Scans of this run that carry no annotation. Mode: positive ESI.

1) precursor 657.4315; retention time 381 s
639.190 2
600.381 11
599.411 34
581.399 9
541.448 11
523.166 13
484.385 5
483.426 23
466.270 5
465.283 36
426.342 6
425.401 29
408.164 12
407.272 54
368.270 5
367.304 34
350.346 6
349.240 79
309.330 19
292.315 6
291.236 81
289.160 6
234.134 9
233.064 100
231.171 5
217.002 4
175.111 92
173.129 7

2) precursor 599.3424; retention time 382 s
581.454 4
579.772 2
542.416 7
541.480 31
523.275 6
483.419 11
466.157 3
465.161 15
426.469 3
425.469 28
408.134 4
407.133 42
368.370 5
367.240 30
350.165 7
349.118 63
310.381 5
309.216 30
292.328 8
291.176 85
234.165 11
233.119 100
231.125 6
217.122 4
177.194 3
176.163 6
175.086 83
159.112 7

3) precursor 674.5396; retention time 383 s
658.451 33
657.436 100
599.425 2
523.304 3
483.520 2
465.290 4
425.414 3
408.199 1
407.151 8
367.308 4
350.274 1
349.160 11
347.291 1
309.332 2
292.310 1
291.274 7
233.085 9
231.235 1
175.112 8

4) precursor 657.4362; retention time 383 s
639.226 6
600.501 9
599.318 42
581.403 8
541.487 14
523.227 16
484.490 6
483.394 23
466.234 6
465.225 32
425.373 43
408.310 10
407.204 61
368.377 7
367.386 41
350.249 6
349.028 75
309.233 20
292.284 8
291.238 83
289.259 5
251.295 6
234.191 9
233.155 100
231.217 10
175.045 88
173.086 8
159.171 9

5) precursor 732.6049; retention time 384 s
716.479 33
715.450 100
713.604 2
657.407 3
639.280 1
599.414 1
581.386 2
541.408 2
524.411 1
523.178 3
483.472 3
466.230 2
465.188 8
425.427 4
408.378 2
407.151 10
368.390 4
367.301 3
350.281 2
349.168 11
291.151 11
234.187 1
233.153 11
231.189 1
175.218 8
173.131 1

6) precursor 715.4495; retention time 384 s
697.272 15
658.519 8
657.371 37
639.204 9
599.344 8
581.466 9
541.536 23
523.288 26
483.470 24
466.253 8
465.221 58
426.311 7
425.344 37
408.197 9
407.132 69
368.378 5
367.395 34
350.159 9
349.127 70
309.317 13
291.142 100
288.938 7
233.192 96
231.258 12
176.109 6
175.112 85
173.224 5
159.176 7

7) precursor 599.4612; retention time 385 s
581.488 5
580.739 3
579.490 3
542.513 5
541.461 25
523.178 9
483.359 12
466.330 3
465.243 19
425.355 26
408.409 4
407.246 35
368.260 4
367.279 28
350.300 10
349.155 62
309.252 28
292.262 11
291.211 68
289.274 3
251.166 9
234.167 9
233.136 100
231.123 8
176.208 8
175.062 83
173.096 9
159.165 8

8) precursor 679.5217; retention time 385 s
677.558 100
663.426 7
662.628 10
661.548 22
660.589 40
659.861 13
645.444 5
644.481 4
643.568 9
642.810 4
641.907 3
623.432 3
621.491 4
620.691 4
617.522 2
576.371 17
556.449 3
552.777 3
484.247 2
468.247 2
427.281 3
409.404 2
379.681 3
368.257 5
353.143 3
352.292 2
290.824 2
235.175 2

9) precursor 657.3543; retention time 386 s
639.241 9
600.418 13
599.418 35
581.306 6
541.453 13
523.222 12
484.493 5
483.409 29
465.268 43
426.381 6
425.381 27
408.045 5
407.169 73
368.416 6
367.384 50
350.318 12
349.198 75
309.381 20
292.296 5
291.180 69
274.859 4
251.211 6
234.267 9
233.163 100
231.195 4
176.084 6
175.213 97
173.159 5

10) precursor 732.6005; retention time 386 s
730.600 2
716.492 29
715.480 100
713.707 3
697.512 1
658.510 1
657.422 3
599.475 2
581.059 1
541.434 2
523.178 4
483.229 3
466.386 2
465.223 7
425.393 3
408.232 2
407.075 9
369.409 1
368.408 4
367.333 3
350.261 1
349.117 8
309.253 2
292.248 1
291.222 10
233.128 11
231.275 1
175.172 9

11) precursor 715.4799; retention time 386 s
697.662 6
658.336 8
657.395 55
639.298 6
599.492 14
581.263 10
541.402 25
524.509 4
523.418 37
483.418 33
466.195 5
465.246 63
426.266 8
425.335 38
408.215 4
407.182 84
367.358 28
350.348 12
349.158 76
309.330 15
292.178 6
291.194 84
234.218 8
233.133 100
231.143 9
217.254 3
173.181 11
159.125 9

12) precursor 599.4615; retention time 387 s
582.326 3
581.277 5
579.738 2
542.484 7
541.370 36
523.169 4
484.454 3
483.476 13
466.179 5
465.156 18
426.375 7
425.300 30
408.439 7
407.167 41
367.406 27
350.266 12
349.145 65
310.285 3
309.274 35
292.283 13
291.208 83
289.145 3
234.297 15
233.170 100
231.167 7
217.125 4
175.095 85
173.201 7

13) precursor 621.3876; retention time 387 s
619.487 100
605.569 5
604.467 10
603.363 24
602.492 23
601.405 7
587.610 2
586.583 5
585.484 17
584.467 3
583.550 2
577.339 1
565.000 2
563.577 2
561.324 2
559.759 2
552.573 1
539.572 1
537.453 2
493.515 1
438.391 1
437.507 1
425.378 1
397.448 1
385.358 2
362.329 3
353.431 1
334.897 2

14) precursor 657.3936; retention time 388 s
639.476 4
638.812 4
600.540 10
599.406 44
581.275 14
541.503 16
523.232 15
484.331 3
483.446 24
466.266 6
465.240 33
425.499 30
408.308 12
407.174 62
367.384 49
350.232 9
349.220 71
309.326 20
292.196 8
291.208 87
288.996 7
251.291 6
234.240 13
233.075 100
231.181 9
175.068 92
173.021 6
159.194 6

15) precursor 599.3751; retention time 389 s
581.389 6
579.242 3
542.513 9
541.502 43
523.164 6
484.389 4
483.388 16
466.291 3
465.176 16
426.427 5
425.418 28
408.328 8
407.216 38
368.400 6
367.311 37
350.152 7
349.119 78
310.335 6
309.254 36
292.229 11
291.110 85
251.269 11
234.205 9
233.175 100
231.274 6
176.230 7
175.093 100
173.157 8

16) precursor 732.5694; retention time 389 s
730.631 2
716.508 28
715.438 100
713.549 5
712.582 2
695.457 2
658.526 1
657.377 4
599.563 1
581.609 1
541.345 2
524.267 1
523.313 3
483.294 2
466.332 2
465.249 8
425.448 4
408.256 1
407.192 9
368.413 4
367.367 3
350.279 2
349.106 10
309.349 1
292.318 2
291.233 12
233.077 12
175.220 9

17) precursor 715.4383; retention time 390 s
697.554 7
671.229 6
658.423 8
657.510 37
639.456 7
599.455 11
582.374 5
581.195 24
541.494 21
523.260 21
483.338 25
466.134 6
465.287 48
425.394 28
408.294 19
407.319 59
406.669 6
349.091 89
309.286 18
292.116 5
291.186 86
234.205 9
233.118 100
231.190 6
176.109 8
175.143 94
173.214 13
159.165 8

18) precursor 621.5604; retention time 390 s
621.558 100
619.532 44
605.573 5
604.421 6
603.369 19
602.577 10
601.555 3
587.568 1
586.469 6
585.455 14
583.894 2
575.506 1
563.392 1
561.612 1
545.447 1
539.518 2
469.514 1
463.374 1
411.367 1
409.389 1
381.439 1
368.411 1
361.285 1
338.350 1
291.266 1
277.238 1
235.100 1
225.129 1

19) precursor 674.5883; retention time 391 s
672.620 2
658.408 33
657.440 100
655.671 2
637.359 2
599.446 4
541.515 1
522.974 2
483.314 2
465.229 4
425.341 2
407.235 9
350.308 2
349.129 8
347.299 1
309.237 2
292.270 1
291.126 8
233.167 10
231.161 1
175.130 7

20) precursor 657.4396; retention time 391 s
639.415 9
600.526 6
599.500 61
581.411 8
541.409 10
523.279 15
484.368 7
483.368 19
466.279 4
465.454 31
464.769 4
425.403 28
408.277 9
407.212 69
368.447 7
367.286 38
350.281 8
349.278 70
309.247 18
292.187 4
291.141 88
251.279 5
234.157 7
233.169 100
231.098 8
216.769 3
175.187 86
173.178 6

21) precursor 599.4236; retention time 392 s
581.351 5
542.411 14
541.293 35
523.173 9
483.401 12
466.041 4
465.150 17
426.380 6
425.379 21
408.287 5
407.195 38
368.353 4
367.299 36
350.303 9
349.204 69
310.333 5
309.209 35
292.328 8
291.158 88
289.317 3
251.228 10
235.214 3
234.172 9
233.087 100
231.063 5
176.185 3
175.151 97
173.161 9

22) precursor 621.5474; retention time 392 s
619.545 100
605.564 23
604.399 20
603.398 47
602.316 40
587.476 5
586.566 15
585.539 32
584.646 7
583.632 3
567.613 2
563.364 3
562.542 4
561.700 2
547.620 2
542.535 2
539.558 2
538.510 2
533.595 2
523.457 2
491.470 4
382.728 2
368.313 2
354.696 2
351.383 2
288.276 2
287.176 2
273.228 2

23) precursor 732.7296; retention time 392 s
730.774 5
717.507 2
716.484 39
715.427 100
714.796 10
713.596 6
712.714 5
697.629 2
695.556 3
658.701 2
657.554 5
599.308 2
581.230 2
541.418 2
524.489 1
523.273 3
483.512 1
466.178 2
465.142 7
425.489 4
408.455 2
407.367 11
349.357 10
309.208 2
292.246 2
291.147 9
233.161 13
175.129 13

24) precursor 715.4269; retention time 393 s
713.685 7
697.662 10
696.852 7
695.576 15
659.890 5
658.558 6
657.506 59
656.751 6
599.633 10
541.401 32
523.267 33
483.303 18
466.295 7
465.325 66
425.375 40
407.216 78
406.472 10
367.297 24
350.262 6
349.147 92
309.352 19
292.332 9
291.209 86
289.002 9
233.133 100
176.182 6
175.107 78
173.164 9

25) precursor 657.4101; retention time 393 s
639.640 6
600.524 13
599.408 56
581.298 7
541.439 28
523.283 17
484.408 4
483.419 22
466.403 4
465.260 40
443.261 4
425.424 31
408.225 5
407.208 58
367.366 43
350.116 8
349.030 65
310.178 4
309.301 21
292.265 11
291.156 89
288.976 4
234.229 16
233.177 100
231.129 7
176.145 7
175.094 79
173.170 9

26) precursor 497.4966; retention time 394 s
495.485 64
481.456 14
480.369 24
479.363 100
478.432 32
477.407 27
463.197 98
461.562 14
451.512 7
438.518 6
437.424 11
413.188 5
405.394 73
363.255 5
349.310 8
347.428 93
337.304 5
291.173 11
289.274 44
283.098 10
259.296 6
254.287 6
233.277 9
231.186 23
175.097 9
173.101 13
159.195 5
115.138 17

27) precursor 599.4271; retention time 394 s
582.307 3
581.187 6
580.453 2
542.408 6
541.401 43
523.014 6
484.444 3
483.467 14
466.292 4
465.239 18
426.418 6
425.344 26
415.445 2
408.382 6
407.272 40
368.398 3
367.352 27
350.213 11
349.128 63
310.282 3
309.297 28
292.092 13
291.178 76
251.162 6
233.233 100
231.136 8
177.135 2
175.075 89

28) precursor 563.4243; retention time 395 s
561.431 100
547.579 20
546.674 7
545.493 15
544.498 11
543.503 8
529.526 1
527.367 3
525.588 1
518.741 1
509.391 1
504.759 1
503.488 4
449.214 2
435.466 1
427.383 1
405.150 1
387.306 1
377.398 1
349.404 2
335.392 2
321.146 2
291.263 2
283.290 2
267.180 1
263.165 3
247.216 1
163.052 1

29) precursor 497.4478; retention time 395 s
495.530 52
481.350 25
480.330 33
479.403 66
478.586 49
477.501 42
463.360 74
461.447 28
459.318 10
451.483 11
437.231 9
405.398 82
367.398 6
351.269 6
349.345 16
348.734 8
347.320 100
309.179 6
307.305 9
289.275 42
283.280 16
271.254 10
233.158 14
231.200 38
223.048 6
175.177 9
173.125 17
115.108 27

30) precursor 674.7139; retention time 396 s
672.557 3
658.509 33
657.427 100
655.616 2
654.675 1
599.449 4
541.410 1
523.151 2
483.432 1
465.214 5
425.454 2
408.338 1
407.190 8
394.416 1
367.415 4
350.246 1
349.123 9
309.188 3
291.199 7
233.131 10
173.073 1

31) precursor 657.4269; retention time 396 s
639.468 5
600.415 16
599.429 48
541.571 15
524.244 5
523.311 20
484.429 6
483.439 14
465.257 33
443.322 10
425.457 36
408.265 20
407.175 69
368.352 5
367.381 35
350.177 15
349.112 63
309.282 14
292.257 12
291.167 90
251.218 6
235.223 5
234.242 6
233.176 100
231.112 8
229.146 6
175.096 89
172.991 10

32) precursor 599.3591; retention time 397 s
597.612 3
580.989 8
579.381 5
542.525 12
541.339 46
523.293 7
483.519 15
465.191 19
426.435 4
425.278 26
408.296 10
407.314 42
368.425 2
367.335 28
350.133 7
349.175 63
310.299 3
309.257 39
292.175 11
291.125 80
289.216 2
251.295 7
234.279 13
233.114 100
231.112 5
176.020 5
175.119 84
173.150 4

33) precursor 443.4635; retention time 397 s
441.401 56
427.340 9
426.412 31
425.385 100
424.331 10
423.429 18
407.399 14
406.397 12
401.219 5
385.266 4
381.390 3
357.356 15
339.127 17
315.308 7
313.320 4
298.361 3
247.229 4
230.254 6
229.260 53
225.267 5
215.211 13
211.112 12
195.192 7
185.178 5
179.166 4
147.104 9
129.119 10
111.066 4

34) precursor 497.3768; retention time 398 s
495.417 37
481.287 22
480.394 17
479.370 67
478.516 35
477.488 35
463.286 100
461.418 13
460.290 7
459.432 6
452.469 8
451.336 21
439.391 5
437.365 6
421.418 7
405.273 60
349.341 11
347.394 97
327.279 7
297.249 7
291.306 11
289.259 51
283.281 12
271.197 6
231.158 19
213.261 6
175.215 16
173.198 15

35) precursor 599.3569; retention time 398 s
581.435 6
580.631 5
579.503 6
542.458 12
541.430 44
523.428 6
483.532 8
465.319 11
426.410 6
425.311 22
408.412 9
407.163 38
368.429 7
367.385 29
350.153 8
349.251 51
309.267 36
292.219 12
291.163 79
251.263 8
234.234 9
233.169 100
231.121 10
177.132 4
176.187 4
175.128 89
173.225 9
159.177 8

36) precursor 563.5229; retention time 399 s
561.377 100
547.477 38
546.694 8
545.611 16
544.556 9
543.500 10
529.476 2
527.178 4
525.952 2
505.313 2
503.566 3
502.571 2
445.317 2
435.414 2
434.356 2
433.200 1
421.495 2
405.415 1
393.143 1
361.426 2
349.280 3
321.281 3
320.388 1
305.229 2
291.196 2
263.142 3
249.275 2
239.013 1

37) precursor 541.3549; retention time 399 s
539.446 6
523.536 9
522.727 3
521.513 3
484.356 12
483.428 46
466.283 4
465.257 6
425.322 18
407.226 20
368.376 6
367.422 32
350.302 8
349.195 42
310.211 5
309.380 32
292.173 6
291.181 92
252.116 3
251.211 18
234.252 10
233.219 94
231.081 4
176.163 5
175.101 100
173.144 8
159.200 7
117.143 32

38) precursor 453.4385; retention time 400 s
451.332 8
437.349 4
436.328 25
435.344 100
433.436 3
418.423 7
417.269 43
399.448 7
389.481 3
377.418 4
361.412 4
321.337 5
319.357 5
317.047 4
293.326 8
277.297 3
275.341 4
269.270 4
265.266 4
229.157 5
225.228 12
223.237 6
221.188 3
209.137 4
177.197 3
171.113 3
141.137 4
123.162 4

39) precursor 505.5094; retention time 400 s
503.419 100
489.455 4
488.375 2
487.323 6
486.435 4
485.391 5
469.450 2
457.476 2
447.367 2
446.452 1
443.426 2
403.250 2
357.292 2
321.178 8
301.338 1
239.157 5
235.165 1
225.170 1
207.169 2

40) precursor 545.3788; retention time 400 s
543.548 12
528.519 19
527.426 100
526.496 7
525.505 9
510.575 6
509.463 46
491.451 8
483.524 4
476.394 9
475.493 24
469.429 5
439.372 4
387.340 5
385.369 15
371.386 4
361.344 5
359.326 4
357.416 5
345.315 4
333.212 6
319.304 4
293.311 5
287.243 4
269.167 4
225.268 6
207.194 4
175.193 4

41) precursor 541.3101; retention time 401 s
539.488 8
523.520 6
522.705 6
521.485 5
484.481 8
483.417 40
465.222 2
426.499 4
425.307 21
408.341 6
407.190 22
368.376 4
367.409 33
350.174 6
349.141 38
310.294 6
292.096 8
291.161 81
251.247 19
234.170 5
233.117 100
231.260 3
176.196 5
175.124 84
173.157 8
159.182 10
117.065 32
115.105 10

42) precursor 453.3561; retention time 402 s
451.422 5
436.467 16
435.325 100
433.372 4
418.367 3
417.331 47
399.436 7
377.356 4
359.437 3
321.250 5
319.388 5
293.292 8
279.317 3
277.330 3
275.239 4
251.215 2
241.222 2
239.287 3
229.286 4
227.221 3
225.169 8
223.163 4
221.122 3
209.173 5
177.171 3
167.111 2
141.130 6
123.151 3

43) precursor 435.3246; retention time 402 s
418.503 12
417.271 100
374.354 4
361.400 5
359.339 5
349.378 7
325.378 3
297.174 15
295.359 10
293.277 13
277.321 8
255.305 3
253.300 7
251.189 4
249.292 3
241.261 9
240.241 6
239.249 42
237.193 5
223.238 13
209.233 6
195.210 4
187.149 3
175.108 4
170.215 3
169.107 4
157.156 3
123.043 6

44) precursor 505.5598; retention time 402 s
503.356 100
489.475 4
488.541 4
487.461 5
486.469 6
485.328 5
469.521 2
459.324 1
457.411 4
447.384 1
445.498 2
443.351 1
403.402 2
321.173 5
275.334 1
239.289 4
123.154 1

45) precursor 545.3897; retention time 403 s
543.450 14
528.492 23
527.383 100
525.466 5
510.492 8
509.397 46
491.439 6
476.361 14
475.423 30
453.542 4
411.402 4
385.345 20
371.351 4
361.333 7
357.276 4
345.379 4
343.335 4
333.370 7
329.323 4
315.298 4
293.327 5
287.323 4
235.097 6
223.282 4
221.143 5
209.208 4
183.217 4
169.216 4

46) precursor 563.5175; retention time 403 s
561.535 100
547.598 56
546.495 12
545.469 21
544.502 14
543.564 11
529.413 5
527.360 11
526.019 5
518.398 2
505.464 3
503.493 3
501.331 4
495.509 4
493.377 4
425.135 2
421.390 4
389.401 2
387.394 2
377.203 3
363.317 3
349.284 3
347.356 3
321.261 4
291.183 4
263.162 8
249.254 2
233.268 3

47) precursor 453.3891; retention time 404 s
451.374 5
436.476 18
435.363 100
434.480 5
433.326 4
418.397 4
417.387 43
399.485 7
377.384 3
361.359 4
359.346 3
343.349 3
321.279 5
319.301 3
303.378 3
293.219 10
279.252 4
277.239 3
275.221 5
267.323 3
239.216 3
237.173 3
225.119 9
221.222 3
209.193 7
201.127 2
177.216 4
123.131 3

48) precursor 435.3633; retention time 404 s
418.469 21
417.500 100
399.426 9
367.233 7
347.280 5
321.212 7
319.324 9
299.256 5
296.888 7
293.131 10
279.322 8
269.231 11
267.332 10
265.222 6
263.126 4
255.184 6
253.231 6
251.245 6
241.219 11
239.226 27
233.210 4
225.206 6
223.181 14
183.177 5
171.109 7
157.181 7
149.194 4
135.102 4

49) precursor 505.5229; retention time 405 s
503.373 100
489.365 6
488.438 2
487.372 4
486.435 5
485.371 7
469.369 2
458.448 1
457.400 7
447.419 1
445.532 2
403.326 4
357.206 1
321.141 4
275.111 2
239.082 4

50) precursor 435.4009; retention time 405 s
433.374 25
419.371 5
418.341 27
417.318 100
415.394 4
399.363 10
377.299 6
361.409 13
333.311 5
321.357 6
295.315 16
277.224 7
275.062 6
263.306 5
239.291 11
225.233 8
221.234 6
211.268 5
209.105 13
207.207 5
199.253 4
191.094 5
183.234 4
175.156 4
171.224 5
169.094 5
163.016 5
157.133 5

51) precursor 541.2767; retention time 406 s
539.697 6
523.796 2
523.142 11
521.354 5
506.661 1
484.322 6
483.380 32
465.042 3
425.393 21
408.343 4
407.208 11
368.328 5
367.301 31
350.201 5
349.271 44
310.302 3
292.204 10
291.103 83
251.268 12
234.251 10
233.107 91
232.261 3
230.883 5
193.245 3
175.135 100
173.036 3
118.046 2
117.158 28

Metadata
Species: Halalkaliarchaeum desulfuricum
Acquired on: LTQ XL
Preparation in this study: Freeze-dried biomass extracted by modified Bligh-Dyer, redissolved in hexane:isopropanol:water, analysed by normal-phase HPLC-ion trap MS (LTQ XL).
Setting: hypersaline lake isolate
Material: archaeal biomass lipid extract
Data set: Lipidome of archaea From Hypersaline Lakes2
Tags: amylolytic natronoarchaea, sulfur-respiring haloarchaea, hypersaline lakes, lipids, archaea
